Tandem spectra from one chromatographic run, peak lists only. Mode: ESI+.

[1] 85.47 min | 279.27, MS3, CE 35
261.2560=100; 221.0812=72; 243.1929=32; 203.2687=30; 175.1862=26; 147.0497=25; 108.8897=15; 233.1315=15; 120.9274=15; 182.8535=14; 169.1032=14; 237.4111=13; 158.7859=11; 118.9482=11; 248.1706=11; 98.7559=8; 223.1689=8; 113.0253=8; 107.2082=8; 136.9782=7; 148.9256=7; 125.1353=7

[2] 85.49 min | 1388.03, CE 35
495.4698=100; 745.3968=85; 1358.7681=43; 1128.3641=16

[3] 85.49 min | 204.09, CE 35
167.9027=100; 113.9629=59; 185.9953=29; 137.9398=28; 125.9180=23; 156.0682=17; 143.9817=15; 95.8979=12; 149.8629=6; 96.9565=4; 127.1230=3

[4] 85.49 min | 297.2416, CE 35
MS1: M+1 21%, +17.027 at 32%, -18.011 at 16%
279.1392=100; 239.2423=12; 197.0186=5; 253.2499=5; 225.0138=4; 221.1840=4; 243.2554=4; 211.0413=3

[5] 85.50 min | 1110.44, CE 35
1091.8064=100; 1074.9613=66; 1041.2234=56; 681.9108=52; 984.6804=38; 1092.7631=36; 1094.6110=35

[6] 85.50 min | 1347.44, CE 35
1070.7246=100; 490.1381=47; 1103.8954=25

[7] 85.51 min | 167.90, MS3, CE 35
110.0012=100; 126.1153=46; 149.9643=40; 137.9042=35; 83.9879=12; 126.9895=9

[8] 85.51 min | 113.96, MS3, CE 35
95.9389=100

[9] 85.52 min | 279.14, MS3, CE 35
261.3769=100; 243.2875=40; 149.1058=29; 219.3550=28; 182.9957=22; 221.2824=15; 237.2353=15; 108.9434=12; 151.1036=12; 203.2428=11; 133.0721=10; 93.0994=10; 233.1874=9; 179.2141=8; 173.2173=7; 205.2412=6; 129.1132=5; 193.2916=5; 251.2272=5; 163.0881=5; 161.3017=5; 99.0018=3

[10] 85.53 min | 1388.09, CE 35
1067.1095=100

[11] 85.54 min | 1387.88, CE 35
749.5683=100; 1176.5461=96; 486.7109=42; 569.9019=24

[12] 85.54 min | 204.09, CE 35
167.9283=100; 113.9259=58; 186.0145=36; 138.0303=30; 126.0004=27; 156.0195=22; 95.9226=18; 143.9977=18; 149.9971=11; 127.0323=3

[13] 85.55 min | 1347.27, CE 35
712.5941=100; 1308.9036=35; 1311.6244=25; 1215.7144=17; 837.3158=16

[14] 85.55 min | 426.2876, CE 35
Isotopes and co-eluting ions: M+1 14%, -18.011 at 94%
408.1863=100; 327.3613=12; 365.3055=6; 411.2873=6; 382.4242=6; 390.1541=5; 339.2363=5; 364.2440=5; 281.1684=4; 409.4836=4; 385.1264=4; 269.2070=4; 297.0691=4; 366.7823=4; 264.1868=4; 379.9265=4; 367.4068=3; 199.1161=3

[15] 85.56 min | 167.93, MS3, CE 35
150.0132=100; 109.9883=90; 137.9350=67; 125.9971=42; 123.9845=7; 140.0417=7; 122.1241=6; 79.9131=3

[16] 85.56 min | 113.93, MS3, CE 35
95.9893=100; 95.3613=15

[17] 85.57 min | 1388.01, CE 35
1330.8225=100; 929.7639=74; 887.0045=59

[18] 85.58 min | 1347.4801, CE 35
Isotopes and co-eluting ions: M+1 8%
1303.5671=100; 1174.3735=49

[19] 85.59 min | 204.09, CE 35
167.9779=100; 113.9556=59; 137.9916=33; 155.9153=23; 125.9657=23; 143.9069=22; 185.9913=19; 95.9457=14; 150.0181=13

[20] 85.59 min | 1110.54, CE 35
1092.2990=100; 685.7819=53; 1045.6820=13; 749.2506=11; 792.2499=11; 896.8153=6; 789.4658=6; 543.4105=6

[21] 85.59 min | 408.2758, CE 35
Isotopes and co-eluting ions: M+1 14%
390.2792=100; 341.3426=92; 323.2915=40; 391.3705=32; 372.9786=20; 271.0922=18; 191.0650=13; 363.0264=12; 240.9448=11; 358.8185=11; 184.9142=11; 339.3619=10; 372.3424=10; 367.1047=10; 257.1817=10; 355.4201=8; 283.2685=7; 380.2796=7; 265.1865=7; 129.8956=6; 319.2213=6; 346.2726=6

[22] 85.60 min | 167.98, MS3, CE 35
109.9561=100; 150.0674=63; 125.9357=46; 138.1913=18; 140.0012=9; 96.0905=6; 85.1123=5

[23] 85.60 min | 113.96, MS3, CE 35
95.8911=100

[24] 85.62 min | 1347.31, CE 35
1162.9159=100; 1163.5607=68

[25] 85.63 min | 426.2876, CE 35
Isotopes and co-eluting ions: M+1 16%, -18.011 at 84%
408.1457=100; 385.0280=20; 390.1762=15; 391.0490=12; 367.1191=11; 382.2637=10; 377.0982=9; 281.2008=8; 368.1523=8; 274.8362=6; 325.8916=5; 237.0844=5; 294.0122=4; 366.2606=4; 380.2440=4; 342.1599=3; 248.9701=3; 182.8430=3; 365.4400=3; 283.9991=3

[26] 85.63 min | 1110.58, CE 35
824.2578=100; 940.4069=90; 683.4252=65; 1088.6431=40; 527.5546=37; 999.6432=21; 513.4799=15

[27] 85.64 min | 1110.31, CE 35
979.2620=100; 1063.7844=94; 808.6614=77; 897.4457=50; 1080.3757=40

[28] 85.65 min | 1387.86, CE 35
583.5618=100; 1318.1814=64; 989.4594=60; 1266.3088=47; 422.7015=45

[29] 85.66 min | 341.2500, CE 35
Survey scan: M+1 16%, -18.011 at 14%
323.2775=100; 247.1721=5; 305.2624=4; 245.2376=3; 135.0407=3

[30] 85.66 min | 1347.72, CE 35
1098.9890=100

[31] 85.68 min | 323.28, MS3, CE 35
305.2165=100; 183.1454=67; 197.0200=52; 169.0464=36; 295.2310=31; 287.4260=24; 277.3771=23; 247.0938=18; 133.0661=14; 149.1216=12; 245.3813=12; 303.3497=11; 130.9238=10; 175.2012=9; 191.3343=9; 221.1078=9; 135.0771=8; 202.9911=7; 156.9110=7; 253.1267=7; 259.3395=7; 285.1103=7

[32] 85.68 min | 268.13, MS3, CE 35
212.0598=100; 252.1710=7

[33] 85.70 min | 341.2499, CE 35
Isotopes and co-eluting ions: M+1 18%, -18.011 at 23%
323.2911=100; 148.9860=3

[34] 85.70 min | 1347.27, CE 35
568.8927=100; 741.4783=71

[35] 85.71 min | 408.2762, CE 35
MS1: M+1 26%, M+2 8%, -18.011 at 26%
341.3230=100; 391.2306=70; 390.4792=68; 389.7470=49; 135.0320=41; 359.0931=37; 279.2838=37; 323.2346=37; 318.1247=30; 299.3168=26; 177.1763=25; 356.7928=25; 325.3825=25; 141.0895=21; 264.8420=15; 348.7034=15; 213.2318=14; 272.2800=12; 308.2296=12; 373.3580=10; 355.0480=10; 137.1533=6

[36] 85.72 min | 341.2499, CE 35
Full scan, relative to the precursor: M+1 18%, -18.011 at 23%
325.2741=100; 307.3417=13; 271.2268=9; 247.2663=5; 270.0054=5; 253.1393=4; 276.3215=3

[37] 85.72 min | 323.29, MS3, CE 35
305.2811=100; 182.9960=41; 196.9967=39; 169.1031=37; 245.2612=30; 247.2324=25; 281.3593=20; 295.4223=16; 279.1504=14; 210.9721=14; 207.0974=12; 195.0415=12; 227.1870=12; 135.1059=10; 156.9504=10; 120.9698=9; 287.3667=9; 303.2157=8; 118.8695=7; 265.3093=6; 109.1642=6; 136.9979=6

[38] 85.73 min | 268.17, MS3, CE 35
212.0376=100; 252.1304=6

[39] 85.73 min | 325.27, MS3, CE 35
307.2953=100; 247.2354=21; 156.9999=9; 141.0793=8; 207.1863=6; 241.2046=6; 185.1249=4; 245.2553=4; 169.1193=4; 170.9432=4; 124.9460=3; 269.4333=3; 111.0650=3

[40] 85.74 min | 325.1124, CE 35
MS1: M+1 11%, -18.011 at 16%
288.9650=100; 269.2443=88; 268.2469=39; 307.0497=30; 271.0255=23; 162.8061=21; 258.8756=15; 261.2155=6; 288.2357=6; 252.8480=6; 144.9868=6; 242.8088=5; 146.1102=4; 227.1051=4; 290.1663=3; 217.0486=3; 234.8496=3

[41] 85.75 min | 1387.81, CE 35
971.7406=100; 1321.3271=41; 756.8638=33

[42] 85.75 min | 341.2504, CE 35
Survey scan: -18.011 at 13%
323.3111=100; 305.2733=4; 134.9796=3; 120.9310=3

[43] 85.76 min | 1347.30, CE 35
1023.4092=100; 1318.6221=18; 1179.8940=15

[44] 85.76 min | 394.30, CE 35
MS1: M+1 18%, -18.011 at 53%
376.1407=100; 341.1971=43; 376.8627=20; 221.1401=16; 304.1892=14; 133.1286=14; 359.2604=13; 257.2546=12; 286.1119=10; 319.3568=8; 135.0705=8; 330.2508=7; 291.1035=6; 213.0702=6; 235.2821=6; 378.2798=6; 271.1384=6; 322.2947=5; 118.9898=4; 274.1147=4; 345.1589=3; 307.0966=3

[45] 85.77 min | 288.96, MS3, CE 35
149.3127=100; 270.9884=91; 261.2357=75; 145.0602=68; 231.1169=66; 225.0405=48; 171.2445=37; 259.2994=28; 227.1421=21; 192.9726=20; 186.9409=16

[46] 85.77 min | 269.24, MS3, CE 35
213.0630=100; 128.9628=12; 253.1247=9; 168.9340=3

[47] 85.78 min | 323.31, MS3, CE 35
305.4355=100; 183.1208=62; 247.3495=51; 197.0634=44; 287.3187=38; 245.2524=22; 168.9505=19; 143.1375=15; 263.2083=14; 121.0646=11; 285.2352=11; 145.2258=9; 211.1469=9; 167.0993=8; 205.0977=7; 195.1537=7; 280.8887=7; 277.1329=6; 165.0450=6; 218.9892=6; 173.0940=6; 279.2637=6

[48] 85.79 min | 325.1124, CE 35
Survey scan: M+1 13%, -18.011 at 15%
288.9341=100; 269.2099=68; 307.1843=28; 258.8658=23; 271.0718=23; 288.0748=16; 162.8961=13; 247.0776=9; 253.0121=7; 144.8551=5; 96.9085=5; 212.0705=5; 167.0291=4; 256.9449=4; 265.1307=3; 308.1897=3; 240.7975=3

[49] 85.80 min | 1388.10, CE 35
991.1577=100; 413.4339=46; 521.1050=25

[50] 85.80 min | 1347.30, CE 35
1040.2485=100; 628.2001=27; 1253.3110=23; 373.2078=22

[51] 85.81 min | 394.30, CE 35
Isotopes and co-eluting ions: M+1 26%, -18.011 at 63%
341.2623=100; 376.3254=94; 377.3469=70; 327.1129=20; 201.1825=19; 349.1421=15; 204.1331=12; 183.0897=11; 164.0748=11; 306.3590=11; 307.1748=11; 358.2045=10; 366.3204=9; 249.7983=8; 206.2106=7; 331.0069=7; 257.2129=7; 309.1349=7; 214.9764=7; 317.3120=6; 323.3957=6; 225.0764=5

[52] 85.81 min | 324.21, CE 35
268.2193=100; 212.1148=3

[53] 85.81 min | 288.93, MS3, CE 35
253.1823=100; 163.0048=51; 240.9712=36

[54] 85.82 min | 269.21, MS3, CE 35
213.0959=100; 212.0584=79; 252.7743=20; 215.2200=15; 108.8025=6

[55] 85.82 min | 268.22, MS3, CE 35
212.0800=100; 252.1499=4

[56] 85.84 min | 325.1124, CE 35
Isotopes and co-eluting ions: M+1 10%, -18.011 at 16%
268.1544=100; 269.1604=73; 289.0427=62; 271.0255=23; 307.2442=19; 259.0100=13; 288.3545=10; 163.0535=8; 253.1027=7; 144.8405=5; 279.1393=3

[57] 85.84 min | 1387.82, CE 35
1045.3430=100; 1275.0090=68; 617.9962=47

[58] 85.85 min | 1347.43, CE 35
1028.5605=100; 1328.9426=59; 1208.9001=37

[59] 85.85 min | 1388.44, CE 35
977.3265=100; 1326.9667=89; 629.5457=73

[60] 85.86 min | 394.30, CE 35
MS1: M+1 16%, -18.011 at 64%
377.2709=100; 376.4518=87; 341.2836=78; 326.9874=63; 345.2136=43; 358.9944=41; 323.2798=36; 348.3134=34; 362.3854=28; 360.3709=26; 235.1164=19; 185.0807=19; 319.8083=16; 284.8719=15; 294.2513=15; 229.2827=14; 258.1424=14; 245.1310=13; 305.2992=13; 195.1017=12; 170.9299=11; 128.8461=10

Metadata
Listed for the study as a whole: food metagenome, blank sample
Mass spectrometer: LTQ-FT (Thermo Fisher Scientific)
Sample: organism: food metagenome; food: Honey
Study: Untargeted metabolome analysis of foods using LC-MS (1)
